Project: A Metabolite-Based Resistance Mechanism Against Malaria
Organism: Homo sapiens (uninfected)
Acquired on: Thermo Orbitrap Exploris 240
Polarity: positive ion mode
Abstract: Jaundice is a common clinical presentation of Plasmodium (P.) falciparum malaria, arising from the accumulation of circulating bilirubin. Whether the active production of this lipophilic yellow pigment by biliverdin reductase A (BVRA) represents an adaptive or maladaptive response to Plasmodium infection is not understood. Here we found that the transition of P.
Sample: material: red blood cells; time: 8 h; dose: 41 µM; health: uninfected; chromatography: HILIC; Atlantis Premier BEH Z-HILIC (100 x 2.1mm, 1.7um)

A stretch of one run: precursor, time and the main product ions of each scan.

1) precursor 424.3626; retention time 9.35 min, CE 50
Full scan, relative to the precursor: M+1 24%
strong (>30%): 51.568 54.686 130.647 167.938 349.312

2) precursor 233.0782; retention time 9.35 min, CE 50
strong (>30%): 52.506 54.684 60.010 61.554 62.259 72.405 79.529 88.786 97.322 99.057 181.561

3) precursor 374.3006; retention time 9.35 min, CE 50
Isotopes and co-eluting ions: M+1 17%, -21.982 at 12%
strong (>30%): 84.766 90.157 91.081 138.713

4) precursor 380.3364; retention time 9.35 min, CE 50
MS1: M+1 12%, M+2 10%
strong (>30%): 60.666 71.295 72.340 94.756 117.796 282.938

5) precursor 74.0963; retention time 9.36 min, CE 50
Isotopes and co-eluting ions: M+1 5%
strong (>30%): 74.096
medium (5-30%): 46.065

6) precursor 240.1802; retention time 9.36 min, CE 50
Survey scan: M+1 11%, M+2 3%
strong (>30%): 77.413 92.751 129.678 194.550

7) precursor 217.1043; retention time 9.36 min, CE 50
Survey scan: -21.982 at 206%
strong (>30%): 59.596 164.120 179.433 217.105

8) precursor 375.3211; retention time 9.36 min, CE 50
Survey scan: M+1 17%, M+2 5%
strong (>30%): 60.590 61.657 64.742 277.541

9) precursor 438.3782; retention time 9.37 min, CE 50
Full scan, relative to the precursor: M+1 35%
strong (>30%): 51.836 62.268 69.272 148.691 308.434

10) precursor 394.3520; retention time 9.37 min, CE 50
strong (>30%): 59.946 67.305 76.248 125.526 323.256 390.232

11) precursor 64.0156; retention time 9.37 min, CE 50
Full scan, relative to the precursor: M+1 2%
strong (>30%): 41.522 54.848

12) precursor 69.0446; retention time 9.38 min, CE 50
strong (>30%): 69.045
medium (5-30%): 53.072 59.569

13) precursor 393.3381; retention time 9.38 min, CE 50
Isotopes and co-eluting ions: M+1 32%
strong (>30%): 146.544 175.599 322.253
medium (5-30%): 55.732 65.662 68.601 70.949 105.712 195.694

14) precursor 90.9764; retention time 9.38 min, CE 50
strong (>30%): 42.923 70.238 79.610

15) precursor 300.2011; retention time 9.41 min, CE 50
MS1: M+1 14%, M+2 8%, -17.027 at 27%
strong (>30%): 60.768 91.925 95.743 152.944 158.307 202.304 293.527

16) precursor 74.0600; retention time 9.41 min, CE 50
strong (>30%): 46.065
medium (5-30%): 74.060

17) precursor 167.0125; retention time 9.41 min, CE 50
strong (>30%): 58.004 61.886 75.048 84.960 110.919 122.024

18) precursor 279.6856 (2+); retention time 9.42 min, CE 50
strong (>30%): 206.152 279.686
medium (5-30%): 60.081 70.065 84.081 120.081 183.149 240.170 306.217
weak (<5%): 67.054 98.078 98.096 103.054 105.070 128.107 131.050 138.091 153.611 166.086 184.157 195.149 197.147 206.127 206.653 241.154 250.149 334.212

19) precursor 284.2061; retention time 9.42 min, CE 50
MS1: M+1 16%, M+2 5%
strong (>30%): 62.503 156.718 221.797 230.787

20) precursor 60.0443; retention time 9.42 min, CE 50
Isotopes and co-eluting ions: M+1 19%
strong (>30%): 43.018 60.044
weak (<5%): 42.034

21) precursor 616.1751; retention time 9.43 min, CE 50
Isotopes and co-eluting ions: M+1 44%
strong (>30%): 497.140 498.152 557.166 616.179

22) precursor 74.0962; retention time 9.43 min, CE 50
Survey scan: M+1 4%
strong (>30%): 74.096
medium (5-30%): 46.065

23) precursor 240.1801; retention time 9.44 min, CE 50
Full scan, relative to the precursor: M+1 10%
strong (>30%): 50.249 50.694 71.530 131.763

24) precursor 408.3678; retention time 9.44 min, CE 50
strong (>30%): 58.679 59.073 59.985 79.815 80.735 193.476 398.955

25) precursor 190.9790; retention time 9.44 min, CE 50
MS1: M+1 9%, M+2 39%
strong (>30%): 46.521 48.685 89.909 92.312 131.366 162.461 163.332 187.460

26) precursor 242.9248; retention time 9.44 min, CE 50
strong (>30%): 60.953 102.054 103.895 136.097

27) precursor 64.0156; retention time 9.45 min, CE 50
strong (>30%): 40.303 45.040 49.663 51.853 52.879 55.556

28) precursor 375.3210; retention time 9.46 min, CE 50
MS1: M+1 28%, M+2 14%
strong (>30%): 66.304 104.860

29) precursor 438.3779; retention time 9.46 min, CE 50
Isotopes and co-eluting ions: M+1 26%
strong (>30%): 54.610 58.280 60.310 60.416 60.807 72.507 89.060 94.476 150.250 156.611 165.394 176.420 228.423 352.230

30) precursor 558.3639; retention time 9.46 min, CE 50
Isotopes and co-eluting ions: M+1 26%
strong (>30%): 178.892 189.579 462.455 499.287

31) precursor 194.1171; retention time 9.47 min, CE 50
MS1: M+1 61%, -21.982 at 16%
strong (>30%): 107.049 135.044 194.118
medium (5-30%): 58.065 99.936

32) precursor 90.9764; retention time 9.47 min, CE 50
strong (>30%): 42.138 43.745 58.597 64.078 64.436 80.917

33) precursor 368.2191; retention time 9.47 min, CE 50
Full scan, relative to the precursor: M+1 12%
strong (>30%): 54.494 60.241 71.837 94.309 103.977 164.921 234.407 334.444 345.103

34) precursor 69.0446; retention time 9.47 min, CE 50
strong (>30%): 69.045
medium (5-30%): 41.591 46.078 47.829 48.228 55.010

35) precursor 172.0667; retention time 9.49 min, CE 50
strong (>30%): 60.056 62.002 77.027 109.101

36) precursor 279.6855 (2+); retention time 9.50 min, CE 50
strong (>30%): 206.152 279.686
medium (5-30%): 60.081 70.065 84.081 120.081 183.149 306.217
weak (<5%): 67.054 98.078 98.096 103.054 121.084 128.106 131.631 138.091 153.613 166.087 183.649 184.159 195.149 206.653 240.170 241.154 334.210

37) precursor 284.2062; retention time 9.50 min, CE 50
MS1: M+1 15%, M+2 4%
strong (>30%): 53.250 54.544 65.013 163.171

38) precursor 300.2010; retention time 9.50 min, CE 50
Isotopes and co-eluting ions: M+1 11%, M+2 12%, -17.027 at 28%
strong (>30%): 54.917 62.954 89.008 117.886 168.051

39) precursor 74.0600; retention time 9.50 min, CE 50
strong (>30%): 46.065
weak (<5%): 74.060

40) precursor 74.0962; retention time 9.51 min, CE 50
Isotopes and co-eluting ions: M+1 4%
strong (>30%): 74.096
medium (5-30%): 46.065
